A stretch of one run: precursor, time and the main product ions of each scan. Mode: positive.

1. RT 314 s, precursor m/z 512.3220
89.0297 2
133.0613 4
144.0538 1
166.0684 1
177.0930 2
184.0545 2
188.0832 1
210.0980 1
221.1207 1
509.3128 1
509.8134 1
510.3463 1
512.3218 100

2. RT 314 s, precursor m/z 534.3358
89.0300 2
133.0613 4
144.0540 2
166.0693 1
177.0920 2
188.0831 1
190.0317 1
363.1548 1
531.3336 1
531.8284 1
532.3330 1
534.3355 100

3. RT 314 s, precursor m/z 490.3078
89.0293 3
124.0551 1
133.0611 4
144.0534 1
155.0759 1
166.0694 1
177.0920 2
188.0845 1
221.1216 1
319.1254 1
481.2586 1
487.3000 2
487.7987 1
488.3077 1
490.3079 100

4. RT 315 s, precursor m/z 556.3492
89.0293 2
133.0620 3
144.0543 1
166.0696 1
177.0927 2
184.0533 1
188.0832 1
210.0997 1
221.1229 1
553.3376 2
553.8425 1
556.3495 100

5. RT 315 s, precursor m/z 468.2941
89.0295 3
102.0389 1
124.0550 1
133.0613 5
144.0536 2
155.0760 1
166.0694 1
177.0919 3
221.1229 1
381.1888 1
465.2867 3
465.7895 1
466.2911 1
468.2941 100

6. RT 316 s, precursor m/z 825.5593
133.0617 1
184.0539 1
349.2276 1
497.2867 1
825.5588 100

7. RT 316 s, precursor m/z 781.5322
781.5320 100

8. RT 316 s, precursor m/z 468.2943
80.0229 1
89.0300 3
102.0399 1
124.0553 1
133.0619 4
134.0647 1
144.0539 2
166.0687 1
177.0922 3
188.0840 1
221.1190 1
381.1870 1
437.2294 1
465.2865 3
465.7875 1
466.2969 1
468.2947 100

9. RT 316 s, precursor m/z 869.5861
89.0294 1
133.0617 1
869.5854 100

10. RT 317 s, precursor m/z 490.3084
89.0296 2
124.0553 1
133.0614 4
144.0546 1
166.0685 1
177.0924 2
221.1241 1
319.1241 1
487.3072 1
487.8015 1
488.3084 1
490.3079 100

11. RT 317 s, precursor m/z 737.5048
737.5046 100

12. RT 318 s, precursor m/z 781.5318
781.5319 100

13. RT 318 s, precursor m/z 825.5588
89.0301 1
133.0614 1
825.5592 100

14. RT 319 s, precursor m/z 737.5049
737.5049 100

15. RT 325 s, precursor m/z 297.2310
67.0210 5
69.0368 9
70.9782 5
79.0227 8
81.0388 15
83.0185 4
83.0538 8
91.0250 6
93.0407 13
95.0564 30
96.0587 4
97.0351 7
107.0585 13
109.0740 22
119.0588 5
121.0743 16
123.0913 5
131.0615 4
133.0752 4
135.0563 4
135.0933 16
145.0789 5
151.1257 5
153.1060 30
169.1380 24
183.1181 100
184.1216 9
251.2222 12

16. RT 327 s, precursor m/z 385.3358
81.0392 6
83.0546 6
95.0564 11
96.0516 8
97.0352 9
97.0724 6
101.0429 7
103.0207 8
107.0588 9
109.0735 10
110.0780 5
121.0746 8
123.0903 7
126.0275 5
130.0246 13
135.0926 7
148.0390 10
149.1087 11
163.1285 4
268.2861 100
269.2917 16
275.2633 5
282.3020 8
292.2879 28
293.2835 6
310.2997 53
311.2988 23
385.3326 15

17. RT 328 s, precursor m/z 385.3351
69.0370 8
81.0389 7
82.0339 7
83.0556 10
84.0126 7
95.0562 9
96.0523 8
97.0350 9
97.0714 7
103.0221 10
107.0582 5
109.0734 8
111.0888 5
121.0753 6
123.0910 7
130.0252 10
135.0919 7
149.1088 11
163.1256 4
268.2874 100
269.2904 20
282.3029 5
292.2888 27
293.2892 7
310.2990 59
311.3001 20
325.3011 4
385.3323 15

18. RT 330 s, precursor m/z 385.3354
69.0370 9
81.0388 10
82.0353 6
83.0546 8
93.0404 11
95.0570 17
96.0529 6
97.0351 12
97.0711 11
100.0478 6
101.0429 6
107.0582 12
109.0735 19
111.0882 6
121.0749 10
123.0909 16
135.0927 11
149.1090 7
163.1255 6
268.2869 100
269.2871 19
275.2625 7
282.3034 14
292.2894 25
293.2896 11
310.2990 74
311.2971 25
385.3354 21

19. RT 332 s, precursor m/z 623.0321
289.9310 6
329.9487 4
331.9446 9
333.9404 4
351.9494 5
373.9585 4
393.9638 19
395.9586 5
413.9724 11
415.9674 11
455.9829 17
457.9787 4
475.9890 19
477.9864 29
540.0038 88
541.0062 9
558.0158 27
623.0318 100

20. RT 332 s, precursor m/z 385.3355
71.0533 8
81.0390 6
82.0324 5
83.0553 13
85.0081 9
93.0402 9
95.0560 9
97.0353 12
97.0724 12
101.0438 7
103.0216 12
107.0574 9
109.0746 10
111.0517 6
121.0754 5
135.0903 5
149.1091 15
179.1614 6
268.2869 100
269.2911 12
282.3019 8
292.2873 31
293.2723 9
310.2985 54
311.2980 30
325.3042 7
367.3191 5
385.3368 15

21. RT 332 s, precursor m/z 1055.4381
155.0491 1
184.0549 1
281.0908 1
367.1269 2
453.1669 2
454.1727 1
539.2081 3
540.2067 1
625.2521 3
626.2523 1
711.2837 2
712.2865 1
797.3273 2
798.3327 1
883.3625 1
884.3710 1
969.3960 1
1053.6732 1
1055.4371 100

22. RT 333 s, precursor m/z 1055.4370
155.0490 1
184.0546 1
195.0440 1
241.0907 1
281.0858 2
367.1280 2
453.1708 3
454.1749 1
539.2069 4
540.2115 1
625.2469 3
626.2519 1
711.2836 2
712.2987 1
797.3201 2
798.3286 1
799.3347 1
883.3637 2
884.3604 1
969.3943 1
970.4025 1
1055.4384 100

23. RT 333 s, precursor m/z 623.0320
287.9359 4
289.9315 5
331.9435 9
351.9509 7
393.9641 18
413.9702 12
415.9663 10
455.9828 17
457.9788 5
475.9908 18
477.9857 28
540.0040 85
541.0079 9
558.0143 25
623.0311 100

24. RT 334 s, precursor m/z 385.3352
60.0115 8
71.0530 9
83.0560 6
95.0562 17
97.0366 8
97.0703 7
103.0230 7
109.0721 8
111.0899 8
123.0904 7
135.0944 7
137.0729 8
149.1103 9
159.0928 7
163.1297 7
268.2873 100
269.2910 15
282.3120 7
292.2864 32
294.2635 7
310.2976 59
311.2938 20
324.3185 34
325.3222 8
385.3345 11

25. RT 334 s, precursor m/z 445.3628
95.0548 23
105.0422 16
107.0569 21
109.0739 29
121.0753 24
123.0907 20
131.0601 16
133.0777 25
135.0921 32
137.1076 19
147.0936 25
149.1099 24
157.0786 25
159.0938 31
161.0768 18
161.1110 30
173.0761 23
173.1118 16
175.0918 26
191.0880 27
215.1278 19
269.1751 23
287.1868 19
385.3030 19
409.3433 31
427.3552 24
443.3416 40
445.3634 100

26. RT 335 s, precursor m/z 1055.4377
155.0492 2
184.0535 1
241.0921 1
281.0854 2
367.1282 3
368.1304 1
453.1718 3
454.1735 1
539.2094 5
540.2123 2
625.2466 3
626.2510 1
711.2848 3
712.2905 1
797.3243 2
798.3243 1
883.3677 2
884.3676 1
969.4086 1
970.4036 1
1055.4371 100

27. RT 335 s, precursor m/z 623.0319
269.9246 4
289.9315 6
290.9149 4
291.9284 4
331.9438 9
351.9512 8
353.9485 5
393.9644 20
395.9613 4
413.9705 12
415.9674 14
455.9824 16
457.9796 7
475.9917 21
477.9857 33
540.0034 88
541.0074 9
558.0161 29
623.0316 100

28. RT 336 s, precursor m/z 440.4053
91.0232 10
95.0556 23
107.0598 11
109.0730 20
119.0592 19
121.0776 16
133.0774 19
135.0919 11
137.1110 11
145.0769 15
147.0942 17
159.0944 16
161.1110 12
163.1276 14
171.0964 11
173.1119 13
175.0918 14
175.1261 11
177.1443 13
189.1414 14
201.1454 11
203.1586 14
233.1733 32
283.2521 73
300.2792 21
340.3113 100
341.3174 27
440.4019 47

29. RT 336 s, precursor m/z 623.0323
125.9672 4
269.9235 5
287.9352 5
289.9307 7
290.9152 4
291.9276 4
331.9460 12
351.9518 8
353.9459 5
373.9580 5
393.9633 20
395.9594 4
413.9709 14
415.9669 13
455.9842 18
457.9804 6
475.9895 22
477.9862 38
540.0046 84
541.0076 9
545.2162 5
558.0168 25
605.2371 6
623.0320 100

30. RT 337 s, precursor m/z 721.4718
81.0377 1
121.0752 1
135.0956 1
155.0870 1
161.0755 1
184.0553 8
209.0993 1
249.0975 2
251.1120 2
265.1164 1
277.1298 1
321.1596 2
335.2115 1
351.2041 1
351.2576 1
365.2224 2
376.2104 1
387.1811 2
391.2457 1
407.2244 1
493.2646 1
575.3571 3
631.3854 2
718.4612 5
718.5266 1
719.4520 9
719.5345 2
721.4727 100

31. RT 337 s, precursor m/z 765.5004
95.0571 8
125.0705 3
135.0932 3
145.0795 3
153.0694 2
184.0540 19
201.1139 3
205.0683 3
221.1008 3
225.0956 3
249.1339 3
251.1143 3
275.1885 3
313.2652 4
321.2239 4
323.1354 2
425.2193 5
435.2300 3
437.1806 3
437.2347 3
469.3238 3
481.2845 3
505.3863 2
733.4812 2
762.4736 5
763.3543 3
763.4966 13
765.4988 100

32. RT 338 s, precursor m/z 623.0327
269.9244 5
287.9346 4
289.9320 6
290.9174 5
291.9294 4
329.9490 5
331.9445 11
333.9382 4
351.9526 9
353.9490 4
373.9571 5
393.9641 20
413.9718 15
415.9665 13
455.9823 22
457.9798 5
475.9899 21
477.9852 37
478.9797 4
540.0050 96
541.0058 10
558.0164 31
623.0323 100

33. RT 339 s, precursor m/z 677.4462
95.0571 1
99.0518 1
105.0411 2
109.0752 2
133.0591 1
135.0921 1
165.0689 2
184.0548 15
187.0942 1
195.0862 1
207.0793 1
221.1002 2
265.1258 1
275.1870 2
277.2072 2
279.2177 3
333.2296 1
335.1637 1
349.2206 2
349.2630 1
365.2221 2
367.1680 2
367.1970 2
674.4026 3
674.4611 3
675.4160 6
675.4542 7
677.4456 100

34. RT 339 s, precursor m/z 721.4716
107.0584 4
135.0565 5
184.0536 33
191.0848 4
195.0824 5
207.0800 8
209.0579 5
209.0976 9
223.0782 4
249.0959 9
251.1107 5
281.1219 4
295.1394 11
313.2675 4
317.1286 4
319.1884 4
337.1374 4
347.1728 5
347.2115 4
361.1303 4
365.1875 4
425.2076 5
575.3105 5
575.3627 8
576.3596 6
718.4583 11
719.4727 27
721.4711 100

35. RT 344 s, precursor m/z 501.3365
83.0559 1
97.0722 1
109.0742 1
111.0531 1
121.0758 1
135.0927 2
149.0345 1
149.0775 1
151.0900 1
159.0962 1
165.1048 1
184.0558 1
190.0322 1
197.0570 1
229.1325 1
331.2184 2
439.2725 2
439.3755 1
452.3825 1
455.3253 1
482.4009 1
483.3375 1
485.3216 1
498.3911 12
499.2928 3
499.3401 4
499.3964 8
501.3371 100

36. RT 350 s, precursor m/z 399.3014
81.0402 5
95.0561 11
107.0587 5
109.0740 5
119.0577 8
123.0171 6
133.0769 6
135.0918 8
146.0809 5
147.0941 10
163.1250 6
175.0877 4
189.1419 5
399.3021 100

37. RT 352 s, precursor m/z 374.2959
67.0208 6
83.0559 6
107.0573 14
109.0726 12
135.0916 9
142.0531 9
149.1062 6
155.0600 6
157.0798 100
159.0966 57
160.0997 6
163.1286 8
169.0791 9
171.0955 8
183.0963 14
184.1038 5
185.1151 14
197.1116 9
211.1320 5
225.1460 8
237.1534 7
249.1512 6
251.1652 9
252.1745 17
253.1791 9
374.2971 38

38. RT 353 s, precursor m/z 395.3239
69.0364 51
81.0383 23
83.0548 34
95.0564 28
109.0734 37
143.0634 38
145.0773 49
157.0792 80
159.0948 45
169.0800 43
171.0974 34
173.1117 22
183.0964 47
185.1129 42
197.1141 45
199.1304 58
209.1160 28
211.1317 100
213.1470 40
223.1318 42
225.1468 43
237.1492 33
251.1646 79
252.1705 27
253.1803 65
293.2152 22
377.3138 23
395.3231 32

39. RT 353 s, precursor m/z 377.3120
69.0369 5
83.0538 5
107.0584 7
109.0741 7
121.0744 6
131.0604 5
141.0490 4
142.0558 8
143.0608 4
147.0927 4
149.1128 5
155.0645 4
157.0793 100
158.0842 13
159.0941 39
160.0976 7
169.0808 6
171.0956 8
183.0953 10
185.1114 5
195.0990 4
197.1145 6
211.1278 7
225.1465 6
251.1629 6
252.1730 11
253.1798 7
377.3121 58

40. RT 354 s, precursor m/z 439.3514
81.0387 6
95.0563 15
107.0587 14
109.0733 12
119.0592 15
121.0752 23
123.0912 7
133.0771 22
135.0928 22
145.0777 6
147.0948 19
149.1096 15
153.0690 7
161.1110 11
163.1280 14
175.1285 10
177.1434 6
189.1441 57
191.1600 62
192.1648 7
201.1453 12
203.1614 100
204.1643 21
205.1764 15
215.1637 6
217.1772 8
249.1705 12
439.3499 9

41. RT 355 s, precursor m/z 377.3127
81.0374 6
83.0564 7
93.0402 8
95.0573 8
107.0570 6
129.0473 9
141.0448 5
142.0516 10
149.1105 12
155.0626 6
157.0797 83
158.0836 16
159.0952 34
171.0971 18
175.1276 7
183.0964 7
195.1002 11
197.1185 13
211.1290 8
223.1307 11
225.1468 6
237.1472 9
251.1653 19
252.1727 12
253.1816 8
293.2173 7
375.2962 7
377.3133 100

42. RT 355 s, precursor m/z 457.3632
95.0565 27
107.0574 19
109.0743 19
121.0756 28
123.0909 18
133.0754 17
135.0927 22
147.0945 22
149.1096 100
153.0705 11
159.0969 10
161.1110 20
163.1280 43
173.0752 11
173.1125 10
175.1272 12
177.1440 13
189.1441 27
191.0868 20
191.1616 27
203.1610 34
205.1777 13
219.1947 21
245.1385 16
315.2217 93
316.2239 19
411.3552 32
412.3619 10

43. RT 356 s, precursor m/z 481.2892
95.0566 1
107.0589 1
109.0732 1
119.0591 1
168.0441 1
329.1984 1
355.2160 50
356.2193 12
357.2220 2
373.2269 2
383.3249 1
463.2791 1
479.3071 2
479.3420 3
481.2890 100

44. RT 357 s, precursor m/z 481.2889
95.0541 1
153.0690 1
168.0467 1
355.2164 48
356.2193 12
357.2232 2
373.2249 2
374.2318 1
479.3429 4
481.2889 100

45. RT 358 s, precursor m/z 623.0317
289.9306 5
290.9145 4
331.9435 7
351.9515 6
393.9642 19
413.9715 11
415.9664 11
455.9847 16
457.9787 4
475.9900 17
477.9847 31
478.9849 4
538.2540 7
540.0047 85
541.0085 9
558.0150 25
565.2474 5
566.2440 4
623.0320 100

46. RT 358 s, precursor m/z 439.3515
95.0572 28
107.0575 21
109.0743 19
119.0609 19
121.0750 31
123.0909 15
133.0772 37
135.0927 26
137.1107 15
145.0785 13
147.0938 24
149.1090 27
161.1104 19
163.1259 24
175.1270 13
177.1431 11
187.1310 11
189.1447 55
190.1478 11
191.1605 61
192.1620 13
201.1471 22
203.1620 100
204.1663 19
205.1781 16
215.1639 13
249.1692 12
439.3491 13

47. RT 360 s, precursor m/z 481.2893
93.0407 1
95.0553 1
109.0717 2
121.0735 1
135.0918 1
139.0502 1
140.0464 4
147.0932 1
151.0886 1
153.0704 2
161.1121 2
163.0878 1
168.0444 6
169.0450 1
187.1335 1
207.0822 1
267.1191 1
355.2163 43
356.2187 10
357.2249 2
373.2291 3
431.3411 1
432.3520 1
461.3788 1
478.3394 2
479.2725 2
479.3414 4
481.2885 100

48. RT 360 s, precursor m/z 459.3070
93.0421 4
95.0559 5
105.0419 3
107.0584 4
109.0739 3
121.0753 4
123.0925 3
133.0758 5
135.0923 6
143.0586 3
147.0924 4
149.0731 3
149.1099 16
150.1130 3
161.1115 3
163.1281 3
165.0695 6
173.0768 4
175.1289 3
177.0699 3
191.0871 7
219.1965 4
315.2219 12
421.3395 7
425.3345 3
439.3519 4
456.3522 6
457.3456 100

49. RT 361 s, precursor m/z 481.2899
95.0562 14
121.0764 8
123.0906 7
133.0595 11
135.0935 6
137.0354 6
139.0530 7
140.0466 18
149.1112 7
153.0673 10
161.1108 9
163.1275 8
166.0272 6
167.0490 7
168.0443 30
201.1451 7
355.2158 71
356.2182 14
357.2295 8
397.3378 6
443.3467 10
454.3651 7
461.2993 7
478.3339 32
479.2174 9
479.2802 19
479.3405 55
481.2902 100

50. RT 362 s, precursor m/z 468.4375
81.0382 2
84.0504 2
85.0338 5
95.0557 3
102.0627 11
107.0544 1
109.0735 3
123.0907 3
145.0774 2
173.1133 2
184.1534 2
197.1186 1
211.1609 2
311.2835 65
312.2862 14
315.1814 1
328.3105 16
329.3133 2
368.3438 100
369.3481 24
370.3491 4
411.3216 1
412.3791 2
453.3331 5
465.3301 7
466.2901 2
466.3293 4
468.4378 59

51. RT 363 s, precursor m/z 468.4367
81.0390 3
95.0556 3
102.0635 17
109.0733 2
121.0741 3
123.0918 3
128.0807 3
133.0747 2
135.0928 3
137.1075 2
145.0795 3
147.0566 3
147.0948 2
149.0730 3
311.2842 62
312.2867 16
328.3122 16
329.3142 2
368.3448 100
369.3468 30
370.3477 4
412.3750 2
453.3327 11
454.3391 3
465.2928 2
465.3281 8
466.3385 4
468.4370 57

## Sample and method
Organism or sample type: Trachymyrmex septentrionalis and its fungal garden
Acquired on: impact HD
Material: fungus garden
Latitude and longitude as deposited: 34.70 N, 78.62 W
Extract: dichloromethane:methanol 2:1
Chamber: bottom
Dataset: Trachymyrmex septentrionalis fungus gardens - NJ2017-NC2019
